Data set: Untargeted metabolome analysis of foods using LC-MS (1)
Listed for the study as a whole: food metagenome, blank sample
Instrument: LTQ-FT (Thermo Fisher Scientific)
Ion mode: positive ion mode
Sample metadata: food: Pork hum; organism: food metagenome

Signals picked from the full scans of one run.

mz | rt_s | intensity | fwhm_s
552.179 | 1179 | 3.7e5 | 13
537.167 | 1184 | 7.5e6 | 10
1073.330 | 1184 | 3.1e5 | 10
400.182 | 1189 | 5.4e5 | 13
476.233 | 1198 | 2.7e5 | 21
530.779 | 1732 | 2.1e5 | 9
229.155 | 1881 | 3.1e5 | 29
738.261 | 1919 | 2.7e5 | 13
544.272 | 1937 | 6.1e5 | 30
1087.538 | 1940 | 2.8e5 | 31
587.831 | 1961 | 2.6e5 | 12
986.491 | 1964 | 6.3e5 | 11
493.749 | 1964 | 4.9e5 | 11
460.245 | 1964 | 2.3e5 | 11
736.878 | 1970 | 2.5e5 | 46
544.272 | 1985 | 1.6e6 | 10
1087.538 | 1987 | 1.0e6 | 11
231.170 | 1990 | 3.2e5 | 22
655.628 | 1993 | 8.5e5 | 15
524.705 | 1993 | 8.4e5 | 12
524.303 | 1995 | 3.0e6 | 15
655.126 | 1995 | 2.7e6 | 15
524.504 | 1995 | 2.3e6 | 13
654.876 | 1995 | 2.0e6 | 13
524.103 | 1995 | 1.7e6 | 15
872.833 | 1995 | 7.3e5 | 13
524.905 | 1997 | 3.7e5 | 15
436.920 | 1997 | 2.1e5 | 13
231.170 | 1998 | 4.6e5 | 13
205.097 | 1998 | 4.1e5 | 12
205.096 | 1998 | 2.7e5 | 17
646.805 | 2010 | 2.8e5 | 10
591.838 | 2052 | 1.9e6 | 12
591.588 | 2052 | 1.6e6 | 12
473.672 | 2052 | 9.1e5 | 12
473.472 | 2052 | 8.6e5 | 10
473.873 | 2052 | 6.1e5 | 12
788.449 | 2052 | 4.0e5 | 10
474.074 | 2052 | 2.7e5 | 12
592.340 | 2054 | 5.7e5 | 12
